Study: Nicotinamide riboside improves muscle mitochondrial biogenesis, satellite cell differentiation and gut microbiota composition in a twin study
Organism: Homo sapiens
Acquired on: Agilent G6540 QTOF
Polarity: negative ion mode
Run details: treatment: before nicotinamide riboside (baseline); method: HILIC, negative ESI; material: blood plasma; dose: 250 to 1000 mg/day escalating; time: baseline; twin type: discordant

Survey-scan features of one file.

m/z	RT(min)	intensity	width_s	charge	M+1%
228.992	11.04	1.2e3	37	-	-
548.999	11.04	1.2e3	3	-	-
494.994	11.04	1.1e3	13	-	-
594.996	11.04	1.1e3	22	-	-
354.989	11.04	9.7e2	6	-	-
835.005	11.04	7.9e2	19	-	-
400.992	11.05	1.2e3	19	-	-
230.988	11.05	1.2e3	17	-	-
420.995	11.05	1.1e3	16	-	-
457.000	11.05	9.7e2	2	-	-
642.997	11.06	1.2e3	13	-	-
449.001	11.06	1.1e3	11	-	-
547.003	11.06	1.1e3	17	-	-
677.002	11.06	1.1e3	10	-	-
650.997	11.06	1.0e3	19	-	-
482.992	11.06	9.9e2	4	-	-
334.988	11.06	9.5e2	5	-	-
718.995	11.06	9.5e2	7	-	-
717.004	11.06	8.9e2	4	-	-
558.996	11.06	8.7e2	18	-	-
943.006	11.06	8.6e2	20	-	-
877.011	11.06	8.2e2	16	-	-
949.010	11.06	7.9e2	18	-	-
640.994	11.07	1.2e3	19	-	-
536.999	11.07	1.2e3	15	-	-
568.998	11.07	1.2e3	4	-	-
450.993	11.07	1.1e3	4	-	-
721.004	11.07	1.1e3	21	-	-
446.997	11.07	1.1e3	16	-	-
745.002	11.07	1.0e3	22	-	-
656.997	11.07	9.8e2	20	-	-
775.005	11.07	9.8e2	8	-	-
414.996	11.07	9.4e2	6	-	-
302.989	11.07	9.3e2	3	-	-
605.003	11.08	1.2e3	18	-	-
689.006	11.08	1.1e3	16	-	-
577.001	11.08	1.0e3	12	-	-
380.990	11.08	9.9e2	10	-	-
600.998	11.08	9.8e2	10	-	-
644.995	11.08	9.6e2	21	-	-
731.004	11.08	9.4e2	20	-	-
813.003	11.08	8.9e2	22	-	-
695.002	11.08	8.5e2	4	-	-
312.989	11.08	8.2e2	3	-	-
402.998	11.09	1.2e3	5	-	-
584.996	11.09	1.2e3	32	-	-
513.000	11.09	1.0e3	5	-	-
250.994	11.09	1.0e3	14	-	-
822.999	11.09	9.4e2	32	-	-
328.986	11.09	9.3e2	10	-	-
534.993	11.09	9.3e2	4	-	-
627.002	11.10	1.1e3	73	-	-
636.998	11.10	1.0e3	18	-	-
280.986	11.10	9.8e2	9	-	-
829.001	11.10	9.8e2	28	-	-
773.004	11.10	9.8e2	18	-	-
771.004	11.10	9.7e2	18	-	-
476.999	11.10	9.5e2	3	-	-
961.009	11.10	8.6e2	17	-	-
831.000	11.10	8.1e2	21	-	-
544.992	11.11	1.2e3	9	-	-
609.001	11.11	1.2e3	12	-	-
658.998	11.11	1.1e3	43	-	-
404.993	11.11	1.1e3	18	-	-
553.000	11.11	1.1e3	16	-	-
713.006	11.11	1.0e3	10	-	-
761.004	11.11	9.8e2	24	-	-
805.003	11.11	8.5e2	29	-	-
366.997	11.12	1.2e3	6	-	-
498.995	11.12	1.1e3	24	-	-
629.002	11.12	1.1e3	25	-	-
786.995	11.12	1.0e3	7	-	-
556.994	11.12	9.8e2	9	-	-
809.003	11.12	9.7e2	32	-	-
853.002	11.12	8.7e2	17	-	-
879.007	11.12	8.3e2	41	-	-
436.995	11.13	1.2e3	24	-	-
330.994	11.13	1.0e3	10	-	-
855.003	11.13	8.3e2	51	-	-
618.999	11.14	1.2e3	20	-	-
827.012	11.14	1.0e3	13	-	-
794.997	11.14	1.0e3	15	-	-
639.005	11.14	8.7e2	6	-	-
1199.011	11.14	8.2e2	9	-	-
675.000	11.15	1.2e3	43	-	-
502.996	11.15	1.2e3	18	-	-
514.995	11.15	1.1e3	20	-	-
322.992	11.15	1.1e3	12	-	-
444.988	11.15	1.1e3	6	-	-
709.002	11.15	1.1e3	22	-	-
386.995	11.15	1.0e3	5	-	-
242.988	11.15	9.5e2	42	-	-
883.008	11.15	8.5e2	24	-	-
793.007	11.15	8.4e2	36	-	-
211.000	11.15	8.4e2	6	-	-
929.017	11.15	8.0e2	12	-	-
446.992	11.16	1.1e3	9	-	-
586.995	11.16	1.1e3	13	-	-
460.995	11.16	9.8e2	21	-	-
869.002	11.16	9.6e2	27	-	-
858.997	11.16	8.9e2	11	-	-
933.003	11.16	8.7e2	34	-	-
897.000	11.16	8.1e2	11	-	-
699.003	11.17	1.1e3	35	-	-
717.001	11.17	1.1e3	18	-	-
288.997	11.17	1.0e3	11	-	-
839.006	11.17	9.1e2	30	-	-
302.992	11.17	8.9e2	6	-	-
292.988	11.17	8.8e2	22	-	-
875.004	11.17	8.3e2	28	-	-
993.020	11.17	8.1e2	11	-	-
827.006	11.17	8.0e2	13	-	-
566.996	11.18	1.2e3	28	-	-
807.004	11.18	9.6e2	37	-	-
1023.006	11.18	8.0e2	15	-	-
493.000	11.19	1.1e3	12	-	-
384.998	11.19	1.1e3	5	-	-
638.997	11.19	1.0e3	18	-	-
119.036	11.19	9.5e2	32	-	-
715.000	11.19	9.3e2	29	-	-
286.990	11.19	9.0e2	10	-	-
290.987	11.19	8.2e2	7	-	-
795.009	11.19	8.0e2	18	-	-
438.998	11.20	1.3e3	27	-	-
733.003	11.20	1.2e3	31	-	-
697.002	11.20	1.2e3	61	-	-
624.998	11.20	1.2e3	30	-	-
667.001	11.20	1.2e3	44	-	-
811.005	11.20	1.0e3	39	-	-
364.990	11.20	1.0e3	17	-	-
774.993	11.20	1.0e3	5	-	-
753.001	11.20	9.2e2	10	-	-
302.988	11.20	9.1e2	4	-	-
260.998	11.20	8.1e2	8	-	-
546.996	11.21	1.2e3	7	-	-
274.993	11.21	1.2e3	29	-	-
865.013	11.21	8.7e2	10	-	-
815.002	11.21	8.5e2	28	-	-
1013.009	11.21	8.1e2	21	-	-
649.000	11.22	1.2e3	39	-	-
719.004	11.22	1.0e3	64	-	-
785.005	11.22	1.0e3	18	-	-
246.998	11.22	9.0e2	6	-	-
278.993	11.22	8.9e2	2	-	-
859.008	11.22	8.3e2	20	-	-
953.013	11.22	8.1e2	17	-	-
398.993	11.23	1.1e3	7	-	-
594.993	11.23	1.1e3	8	-	-
348.993	11.23	1.1e3	41	-	-
690.997	11.23	1.1e3	14	-	-
367.000	11.23	1.1e3	5	-	-
386.988	11.23	1.0e3	7	-	-
715.010	11.23	1.0e3	5	-	-
823.009	11.23	9.4e2	16	-	-
956.998	11.23	8.3e2	7	-	-
955.015	11.23	8.1e2	9	-	-
284.994	11.23	7.9e2	20	-	-
450.997	11.24	1.2e3	6	-	-
336.992	11.24	1.2e3	29	-	-
751.003	11.24	1.2e3	88	-	-
402.997	11.24	1.0e3	5	-	-
741.002	11.24	9.9e2	35	-	-
833.008	11.24	9.1e2	37	-	-
240.992	11.24	9.1e2	21	-	-
286.994	11.24	8.8e2	4	-	-
398.998	11.25	1.2e3	9	-	-
404.999	11.25	1.2e3	10	-	-
526.994	11.25	1.2e3	32	-	-
863.005	11.25	1.1e3	42	-	-
779.006	11.25	9.7e2	37	-	-
272.996	11.25	9.1e2	13	-	-
246.982	11.25	8.7e2	21	-	-
274.976	11.25	8.2e2	5	-	-
420.999	11.26	1.2e3	18	-	-
250.994	11.26	1.1e3	34	-	-
380.995	11.26	1.1e3	12	-	-
743.008	11.26	1.1e3	20	-	-
400.998	11.26	1.1e3	5	-	-
629.005	11.26	1.0e3	6	-	-
767.002	11.26	1.0e3	34	-	-
655.004	11.26	9.5e2	6	-	-
889.010	11.26	8.4e2	27	-	-
466.995	11.27	1.2e3	48	-	-
727.004	11.27	1.2e3	50	-	-
745.005	11.27	1.2e3	21	-	-
596.997	11.27	1.1e3	17	-	-
605.000	11.27	1.1e3	12	-	-
813.002	11.27	1.1e3	12	-	-
494.990	11.27	9.7e2	15	-	-
817.006	11.27	9.4e2	26	-	-
939.009	11.27	8.9e2	26	-	-
851.004	11.27	8.7e2	35	-	-
502.999	11.29	1.1e3	4	-	-
676.995	11.29	1.1e3	8	-	-
725.003	11.29	9.2e2	17	-	-
999.003	11.29	8.3e2	6	-	-
460.992	11.29	8.3e2	3	-	-
208.985	11.29	8.3e2	10	-	-
639.000	11.30	1.2e3	45	-	-
683.002	11.30	1.1e3	29	-	-
